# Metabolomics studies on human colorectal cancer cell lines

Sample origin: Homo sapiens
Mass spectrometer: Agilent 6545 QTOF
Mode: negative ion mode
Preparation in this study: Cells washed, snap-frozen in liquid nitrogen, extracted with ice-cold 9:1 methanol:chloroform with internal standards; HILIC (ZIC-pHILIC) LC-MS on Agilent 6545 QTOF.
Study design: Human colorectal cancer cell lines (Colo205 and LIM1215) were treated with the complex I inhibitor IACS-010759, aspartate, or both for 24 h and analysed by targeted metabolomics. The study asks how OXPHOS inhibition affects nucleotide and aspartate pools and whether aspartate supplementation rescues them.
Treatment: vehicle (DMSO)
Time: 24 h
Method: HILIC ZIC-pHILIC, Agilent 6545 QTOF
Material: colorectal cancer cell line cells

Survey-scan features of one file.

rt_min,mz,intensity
3.36,714.503,1.6e4
3.36,699.501,1.1e4
3.37,325.183,8.1e4
3.37,847.587,5.9e4
3.37,806.588,5.3e4
3.37,700.525,2.0e4
3.37,715.567,1.7e4
3.37,284.267,1.5e4
3.37,720.495,1.3e4
3.37,495.244,1.2e4
3.37,659.506,1.0e4
3.37,765.522,9.7e3
3.38,778.556,3.4e4
3.38,716.553,2.3e4
3.38,648.626,1.9e4
3.38,750.537,1.4e4
3.39,818.554,7.4e4
3.39,716.520,3.9e4
3.39,265.147,3.7e4
3.39,766.533,3.5e4
3.39,297.152,2.7e4
3.39,722.510,2.1e4
3.39,265.166,2.0e4
3.39,805.576,1.2e4
3.41,820.569,1.8e5
3.41,792.539,9.1e4
3.41,744.552,2.6e4
3.41,297.172,1.3e4
3.41,714.540,1.2e4
3.42,325.204,4.0e4
3.42,779.559,1.5e4
3.42,688.490,9.9e3
3.42,844.571,9.7e3
3.43,311.167,8.4e4
3.43,283.263,7.8e4
3.43,283.282,3.9e4
3.43,230.986,1.1e4
3.44,311.187,4.0e4
3.44,780.569,1.7e4
3.44,474.308,1.1e4
3.45,764.546,2.5e4
3.45,361.259,1.2e4
3.46,255.232,7.5e4
3.51,255.251,4.1e4
3.51,323.148,2.8e4
3.52,256.235,1.6e4
3.52,873.667,1.0e4
3.53,267.159,1.2e4
3.54,323.170,1.5e4
3.54,473.422,1.0e4
3.55,279.159,1.2e4
3.55,765.550,1.0e4
3.57,293.175,1.3e5
3.60,309.169,7.0e4
3.60,293.196,6.4e4
3.60,309.190,3.7e4
3.60,295.154,1.7e4
3.60,236.105,9.7e3
3.61,294.178,2.2e4
3.61,271.118,1.7e4
3.61,295.177,1.0e4
3.64,763.559,3.9e4
3.64,221.154,1.7e4
3.70,269.138,1.4e4
3.82,209.095,1.2e4
3.82,157.123,9.9e3
3.85,293.196,3.0e4
4.00,417.095,1.3e4
4.09,242.176,1.3e5
4.09,311.188,9.7e3
4.10,242.194,6.4e4
4.13,243.179,2.2e4
4.13,478.294,9.5e3
4.15,249.995,1.4e5
4.32,228.160,4.3e4
4.32,228.178,1.9e4
4.33,981.995,8.9e5
4.33,297.171,1.8e5
4.33,341.181,2.7e4
4.33,235.170,2.3e4
4.33,417.096,1.4e4
4.33,301.122,1.3e4
4.33,239.140,1.3e4
4.34,297.191,9.3e4
4.34,341.159,5.6e4
4.35,235.188,1.2e4
4.48,303.164,1.0e4
4.49,214.144,6.2e4
4.49,241.161,4.2e4
4.49,214.162,3.2e4
4.49,303.144,2.0e4
4.49,289.129,1.5e4
4.50,241.144,8.7e4
4.50,237.124,7.2e4
4.50,237.143,3.7e4
4.50,61.989,2.1e4
4.50,61.999,1.2e4
4.51,243.159,1.1e4
4.51,211.097,9.8e3
4.63,119.036,1.7e5
4.72,119.050,8.8e4
4.74,120.040,1.3e4
4.76,116.907,1.2e5
4.77,118.918,6.0e4
4.79,116.921,6.2e4
4.80,120.914,2.0e4
4.81,118.904,1.2e5
4.84,120.901,4.1e4
4.87,417.095,1.1e4
5.38,196.028,2.6e4
5.38,196.045,1.2e4
5.86,252.015,1.4e4
5.95,417.096,1.3e4
6.27,435.084,1.9e4
6.71,255.232,1.1e4
6.71,997.014,1.1e4
6.74,996.011,4.6e4
6.76,283.264,1.4e4
6.78,135.971,1.1e4
6.99,230.986,1.1e4
7.00,325.184,1.5e4
7.05,352.076,1.7e4
7.06,417.096,1.6e4
7.06,311.168,1.5e4
7.10,248.974,1.2e7
7.10,249.995,1.8e5
7.13,471.942,1.4e4
7.13,198.954,9.9e3
7.13,196.028,9.7e3
7.14,1169.975,6.9e4
7.14,337.926,4.3e4
7.14,560.899,2.3e4
7.14,239.140,1.3e4
7.15,337.905,9.0e4
7.15,560.874,4.8e4
7.15,339.924,2.0e4
7.17,353.050,2.2e5
7.17,237.124,1.4e5
7.17,237.143,7.2e4
7.17,354.073,2.1e4
7.17,227.129,1.7e4
7.17,388.968,1.1e4
7.18,190.054,7.8e4
7.18,297.171,4.0e4
7.18,190.071,3.8e4
7.18,371.059,1.9e4
7.18,297.191,1.8e4
7.18,303.145,1.7e4
7.18,121.030,1.7e4
7.18,214.145,1.7e4
7.18,61.998,1.6e4
7.18,289.129,1.5e4
7.18,341.160,1.4e4
7.18,127.040,1.3e4
7.18,200.129,1.3e4
7.18,121.042,1.1e4
7.18,171.030,1.1e4
7.19,176.039,9.3e4
7.19,186.113,8.4e4
7.19,176.054,4.6e4
7.19,186.130,4.5e4
7.19,134.047,3.4e4
7.19,61.989,2.8e4
7.19,173.045,2.3e4
7.19,178.051,1.9e4
7.19,134.061,1.6e4
7.19,129.056,1.2e4
7.19,173.061,1.1e4
7.19,216.124,1.1e4
7.19,124.991,1.0e4
7.55,137.035,1.3e4
7.58,417.095,1.4e4
7.70,133.991,1.4e4
7.71,177.022,1.1e4
8.02,417.096,1.4e4
8.03,252.015,1.3e4
8.46,435.106,1.3e4
8.62,435.084,2.5e4
8.62,417.096,1.5e4
8.66,187.061,1.8e4
8.94,435.107,1.3e4
9.18,417.096,1.5e4
9.28,281.119,1.2e4
9.29,219.125,1.6e4
9.30,146.082,1.3e4
9.31,322.077,2.6e4
9.31,322.098,1.3e4
9.31,88.041,1.1e4
9.32,61.989,3.3e4
9.32,61.999,1.6e4
9.33,437.213,3.1e4
9.35,218.103,3.1e5
9.35,218.120,1.5e5
9.35,437.236,1.5e4
9.39,219.107,3.4e4
9.39,281.099,2.4e4
9.39,128.021,2.1e4
9.39,86.000,1.8e4
9.64,417.095,1.3e4
9.66,164.002,1.2e4
9.86,130.051,1.4e4
9.97,166.018,8.8e4
10.02,166.034,4.6e4
10.10,181.051,9.8e3
10.15,417.095,1.4e4
10.18,435.107,1.0e4
10.78,160.077,1.6e4
10.80,160.061,3.2e4
10.94,89.036,2.8e4
10.95,351.133,1.0e4
10.96,89.024,5.3e4
10.98,187.042,6.3e4
10.98,187.058,3.3e4
10.98,165.075,1.5e4
10.98,186.046,1.4e4
10.99,164.087,6.2e4
11.01,164.072,1.3e5
11.36,983.998,3.0e4
11.62,417.096,1.1e4
11.74,417.096,1.1e4
11.76,136.122,1.7e4
11.81,136.107,3.5e4
11.83,130.087,1.2e5
11.84,130.101,6.0e4
11.85,129.039,4.4e4
11.86,129.053,2.2e4
11.88,128.035,8.9e5
11.89,128.049,3.5e5
11.92,417.096,1.2e4
11.94,279.059,2.1e4
11.95,150.017,9.9e3
12.01,190.014,1.1e4
12.03,302.000,2.6e4
12.03,302.020,1.3e4
12.09,126.905,1.6e4
12.34,187.072,1.5e4
12.40,131.091,1.0e4
12.46,130.101,6.2e4
12.48,130.087,1.2e5
12.48,74.025,2.7e4
12.48,74.035,1.3e4
12.51,146.046,4.3e5
12.51,116.035,3.5e4
12.51,116.048,1.6e4
12.52,146.061,2.3e5
12.52,98.037,9.9e3
12.55,84.046,1.3e4
12.56,147.064,1.3e4
12.58,98.025,1.9e4
12.60,320.011,1.3e4
12.72,417.096,1.2e4
12.76,124.991,1.5e4
12.78,128.021,1.3e4
12.85,148.059,2.5e4
12.87,148.044,5.1e4
12.87,113.061,1.1e4
12.89,157.050,3.8e4
12.90,157.065,1.9e4
12.91,322.009,9.5e3
12.94,203.082,3.0e4
12.95,203.100,1.4e4
12.96,171.082,8.4e4
12.96,172.070,1.5e4
12.98,127.076,2.6e4
13.01,171.066,1.6e5
13.01,127.091,1.2e4
13.11,157.025,2.1e4
13.14,151.026,1.5e4
13.34,417.095,1.1e4
13.42,179.035,1.4e4
13.56,417.094,1.1e4
13.89,417.095,1.0e4
13.96,149.045,1.1e4
13.98,159.066,1.3e4
14.01,122.099,1.3e4
14.02,116.085,4.2e4
14.05,116.072,8.5e4
14.05,122.085,2.9e4
14.36,114.070,3.4e4
14.40,114.056,6.6e4
14.56,287.051,1.8e4
14.59,417.095,1.0e4
14.60,111.020,1.0e4
14.61,135.030,4.3e5
14.61,239.003,2.7e4
14.61,334.991,1.2e4
14.62,135.044,2.2e5
14.64,239.022,1.3e4
14.64,316.981,1.1e4
14.67,85.030,1.4e4
14.69,308.994,1.3e4
14.70,129.034,1.4e4
14.72,129.019,2.8e4
14.81,180.066,1.2e5
14.85,180.083,6.0e4
14.86,354.030,1.7e4
14.88,417.094,1.0e4
14.89,245.062,2.1e4
14.90,245.042,4.1e4
14.95,115.004,4.6e4
15.02,71.014,1.3e4
15.03,115.016,2.1e4
15.09,417.095,1.1e4
15.11,173.957,1.4e4
15.21,174.957,9.6e3
15.26,313.930,1.1e4
15.27,172.973,5.4e4
15.29,154.947,4.6e4
15.29,154.962,2.3e4
15.29,352.076,2.2e4
15.30,165.056,3.1e4
15.33,165.040,6.3e4
15.57,215.049,3.6e4
15.59,217.029,2.5e4
15.59,308.119,1.7e4
15.60,215.032,7.3e4
15.60,308.097,3.4e4
15.65,208.951,7.5e4
15.66,286.931,2.8e4
15.67,957.966,3.2e4
15.67,435.083,1.2e4
15.67,289.068,1.1e4
15.69,210.931,6.0e4
15.69,209.934,1.5e4
15.69,92.928,9.6e3
15.70,955.969,9.3e4
15.70,210.948,3.2e4
15.71,170.833,1.5e4
15.71,346.871,9.6e3
15.73,208.934,1.5e5
15.73,288.927,1.3e4
15.74,288.908,2.9e4
15.74,80.917,1.4e4
15.74,78.919,1.0e4
15.76,286.912,5.5e4
15.77,287.911,1.0e4
15.78,168.836,9.5e3
15.80,291.065,1.7e4
15.82,286.931,2.8e4
15.83,232.924,6.3e4
15.83,232.943,3.0e4
15.83,346.055,1.4e4
15.83,172.830,1.2e4
15.91,225.066,3.7e4
15.92,225.083,1.9e4
15.93,223.086,5.2e4
15.94,223.068,1.0e5
16.00,233.924,1.0e4
16.01,249.027,4.4e5
16.02,540.052,1.4e4
16.06,662.100,1.6e4
16.10,187.091,3.7e4
16.10,187.108,1.9e4
16.12,165.056,1.3e4
16.12,417.094,1.0e4
16.17,292.891,1.1e4
16.18,313.930,1.2e4
16.19,172.958,1.6e5
16.20,172.973,8.2e4
16.20,154.947,6.5e4
16.20,173.957,1.7e4
16.20,174.957,1.2e4
16.20,136.951,9.7e3
16.21,154.962,3.5e4
16.21,136.937,1.9e4
16.24,171.022,1.7e4
16.24,318.116,1.0e4
16.27,249.027,4.4e5
16.27,171.006,3.5e4
16.28,318.095,2.0e4
16.29,337.904,1.1e4
16.31,215.050,1.4e4
16.32,195.051,1.4e4
16.32,217.030,1.2e4
16.33,215.032,2.7e4
16.35,292.015,3.3e4
16.36,165.019,7.2e4
16.36,292.036,1.5e4
16.37,118.051,3.5e5
16.37,118.064,1.8e5
16.37,298.134,6.7e4
16.37,61.989,4.8e4
16.37,61.999,2.4e4
16.37,74.025,2.4e4
16.37,299.118,1.6e4
16.37,74.035,1.2e4
16.39,173.045,1.4e4
16.39,242.051,1.3e4
16.40,298.113,1.3e5
16.40,121.043,2.0e4
16.41,121.029,4.0e4
16.41,165.037,3.6e4
16.46,237.124,1.5e4
16.51,417.095,1.2e4
16.53,231.061,2.6e4
16.53,231.080,1.3e4
16.54,188.056,7.3e4
16.54,188.073,3.5e4
16.54,328.078,2.0e4
16.54,560.872,1.5e4
